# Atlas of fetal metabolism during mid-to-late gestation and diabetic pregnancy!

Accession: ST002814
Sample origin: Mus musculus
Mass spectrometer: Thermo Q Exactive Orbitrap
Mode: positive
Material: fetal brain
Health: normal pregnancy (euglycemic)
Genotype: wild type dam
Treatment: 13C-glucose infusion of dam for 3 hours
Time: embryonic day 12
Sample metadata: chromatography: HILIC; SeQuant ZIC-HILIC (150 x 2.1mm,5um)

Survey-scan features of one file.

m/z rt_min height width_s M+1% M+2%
321.113 7.61 9.0e4 21 - -
132.115 7.65 2.3e5 15 - -
359.146 7.65 1.2e5 45 - -
212.127 7.65 1.0e5 18 - -
266.122 7.65 8.3e4 15 - -
212.062 7.65 6.6e4 18 - -
331.068 7.70 1.8e5 15 - -
98.983 7.70 1.4e5 12 - -
273.073 7.70 1.2e5 21 - -
441.173 7.70 1.2e5 12 - -
330.141 7.70 9.6e4 12 - -
252.143 7.70 5.0e4 18 - -
309.085 7.75 2.3e5 21 - -
361.181 7.75 2.2e5 21 - -
491.154 7.75 2.1e5 18 50 -
104.059 7.75 1.4e5 24 - -
629.249 7.75 1.0e5 27 - -
104.042 7.75 9.8e4 24 - -
309.127 7.75 8.4e4 18 - -
148.123 7.75 6.5e4 15 - -
112.087 7.75 5.7e4 539 - -
294.093 7.75 5.1e4 12 - -
175.070 7.80 2.1e5 30 - -
104.058 7.80 1.8e5 21 - -
104.081 7.80 1.4e5 21 - -
88.047 7.80 1.2e5 24 - -
148.084 7.80 1.0e5 21 - -
88.067 7.80 9.1e4 21 - -
89.051 7.80 8.9e4 24 - -
148.051 7.80 7.9e4 27 - -
80.973 7.80 7.3e4 15 - -
71.072 7.80 4.4e4 15 - -
149.057 7.85 2.3e5 24 - -
148.065 7.85 2.2e5 24 - -
183.873 7.85 1.8e5 42 - -
86.096 7.85 1.7e5 24 - -
428.106 7.85 1.4e5 30 - -
339.106 7.85 1.3e5 21 - -
152.047 7.85 1.2e5 857 - -
104.074 7.85 1.1e5 18 - -
87.063 7.85 1.1e5 21 - -
148.068 7.85 1.1e5 18 - -
103.058 7.85 1.0e5 21 - -
148.036 7.85 9.7e4 30 - -
514.133 7.85 9.3e4 18 - -
104.098 7.85 8.7e4 24 - -
149.044 7.85 8.4e4 24 - -
109.060 7.85 5.5e4 21 - -
353.106 7.90 2.1e5 30 37 -
153.076 7.90 1.9e5 21 - -
91.783 7.90 1.3e5 21 - -
104.062 7.90 9.3e4 24 - -
156.041 7.90 9.2e4 18 - -
421.109 7.90 8.9e4 30 - -
105.067 7.90 7.3e4 21 - -
85.048 7.90 6.6e4 12 - -
117.066 7.90 6.1e4 31 - -
86.096 7.95 1.7e5 12 - -
104.082 7.95 1.0e5 27 - -
71.073 7.95 9.4e4 18 - -
150.046 7.95 9.3e4 24 - -
367.183 7.95 9.2e4 21 - -
104.106 7.95 8.7e4 21 - -
287.135 7.95 8.3e4 21 - -
148.046 7.95 8.1e4 30 - -
377.148 7.95 7.7e4 30 - -
150.060 7.95 7.6e4 18 - -
469.659 8.00 8.9e4 18 - -
297.587 8.06 1.9e5 24 - -
336.138 8.06 1.5e5 12 - -
222.028 8.10 1.9e5 33 - -
381.101 8.10 1.9e5 9 - -
582.208 8.10 1.8e5 15 - -
116.034 8.10 1.4e5 22 - -
246.078 8.10 1.3e5 37 - -
359.167 8.10 1.1e5 15 - -
345.141 8.10 5.9e4 15 - -
137.054 8.15 1.8e5 22 - -
88.039 8.15 1.5e5 25 - -
351.108 8.15 1.2e5 15 - -
301.125 8.15 8.5e4 12 - -
198.036 8.15 7.6e4 15 - -
485.127 8.15 6.0e4 15 - -
378.067 8.21 1.3e5 9 - -
102.128 8.21 9.7e4 22 - -
249.053 8.21 4.1e4 12 - -
238.091 8.21 4.1e4 25 - -
134.060 8.21 4.0e4 12 - -
282.117 8.26 1.1e5 19 - -
263.048 8.26 9.1e4 31 - -
195.002 8.26 8.6e4 12 - -
417.089 8.26 8.4e4 13 - -
245.060 8.26 8.4e4 22 - -
302.062 8.26 8.0e4 19 - -
123.040 8.26 6.6e4 51 - -
560.076 8.26 5.4e4 13 - -
212.115 8.26 3.8e4 35 - -
101.071 8.26 2.6e4 168 - -
431.070 8.31 1.6e5 19 - -
356.085 8.31 1.5e5 19 - -
190.046 8.31 1.1e5 19 - -
176.030 8.31 9.0e4 22 - -
360.148 8.31 7.8e4 58 - -
340.026 8.31 7.1e4 25 - -
164.055 8.31 6.3e4 19 - -
80.973 8.31 3.3e4 31 - -
160.133 8.31 2.8e4 28 - -
106.086 8.31 2.5e4 461 - -
143.081 8.31 2.3e4 378 - -
256.093 8.31 1.9e4 16 - -
445.058 8.36 2.0e5 19 - -
205.081 8.36 1.7e5 22 - -
384.054 8.36 1.0e5 16 - -
606.142 8.36 9.5e4 19 - -
359.094 8.36 8.5e4 19 - -
230.139 8.36 6.8e4 209 - -
455.073 8.36 4.7e4 19 - -
442.183 8.36 4.4e4 16 - -
373.110 8.36 3.8e4 16 - -
322.035 8.36 3.5e4 16 - -
345.079 8.36 3.4e4 12 - -
249.998 8.36 3.4e4 22 - -
157.096 8.36 3.1e4 28 - -
134.081 8.36 3.1e4 25 - -
172.071 8.36 2.7e4 25 - -
267.081 8.36 2.2e4 12 - -
432.236 8.36 2.2e4 162 - -
247.091 8.36 2.1e4 22 - -
260.052 8.42 9.7e4 25 - -
656.094 8.42 8.3e4 16 - -
536.076 8.42 6.1e4 16 - -
212.026 8.42 5.8e4 19 - -
212.022 8.42 4.5e4 13 - -
282.026 8.42 4.2e4 25 - -
310.111 8.42 3.8e4 19 - -
845.146 8.47 1.6e5 13 - -
315.105 8.47 1.4e5 16 - -
216.013 8.47 1.2e5 22 - -
300.037 8.47 1.1e5 28 - -
483.043 8.47 1.1e5 19 - -
317.063 8.47 8.0e4 25 - -
342.068 8.47 7.6e4 19 - -
613.102 8.47 5.6e4 19 - -
318.047 8.47 5.1e4 25 - -
250.055 8.47 4.9e4 22 - -
422.034 8.47 4.9e4 16 - -
237.195 8.47 4.4e4 125 - -
382.147 8.47 4.2e4 13 - -
268.065 8.47 3.9e4 22 - -
442.131 8.47 3.8e4 13 - -
402.100 8.47 3.6e4 13 - -
168.068 8.47 3.6e4 132 - -
519.124 8.47 2.6e4 16 - -
141.090 8.47 1.1e4 41 - -
212.011 8.52 1.9e5 22 - -
248.075 8.52 1.6e5 22 - -
212.063 8.52 1.6e5 35 - -
211.959 8.52 1.6e5 19 - -
168.028 8.52 1.2e5 19 - -
213.093 8.52 1.1e5 95 - -
615.151 8.52 1.0e5 19 24 -
195.016 8.52 9.8e4 22 - -
614.106 8.52 7.5e4 19 - -
850.103 8.52 5.5e4 13 - -
249.078 8.52 4.9e4 16 - -
383.215 8.52 4.9e4 330 - -
138.054 8.52 4.8e4 16 - -
250.082 8.52 4.0e4 19 - -
212.071 8.52 3.9e4 16 - -
630.067 8.52 3.9e4 25 - -
257.041 8.52 3.8e4 16 - -
146.980 8.52 3.6e4 217 - -
631.131 8.52 3.2e4 13 - -
255.063 8.52 3.1e4 19 - -
122.994 8.52 2.9e4 16 - -
168.065 8.52 2.5e4 25 - -
248.169 8.52 2.3e4 179 - -
247.047 8.52 2.0e4 38 - -
115.069 8.52 1.8e4 38 - -
564.095 8.57 2.3e5 13 - -
146.026 8.57 7.1e4 22 - -
491.030 8.57 4.8e4 22 - -
780.087 8.57 4.6e4 13 - -
348.068 8.57 4.4e4 29 - -
639.121 8.57 3.9e4 38 - -
433.051 8.57 3.4e4 16 - -
262.068 8.57 3.0e4 13 - -
180.086 8.57 2.9e4 51 - -
235.168 8.57 1.9e4 150 - -
235.091 8.63 1.6e5 22 - -
283.281 8.63 1.4e5 28 - -
280.262 8.63 9.6e4 16 - -
749.104 8.63 8.9e4 16 38 -
375.042 8.63 7.8e4 16 - -
705.113 8.63 6.5e4 13 - -
141.980 8.63 6.2e4 26 - -
299.304 8.63 5.1e4 35 - -
413.026 8.63 4.3e4 16 - -
452.319 8.63 3.8e4 70 - -
382.132 8.63 3.8e4 26 - -
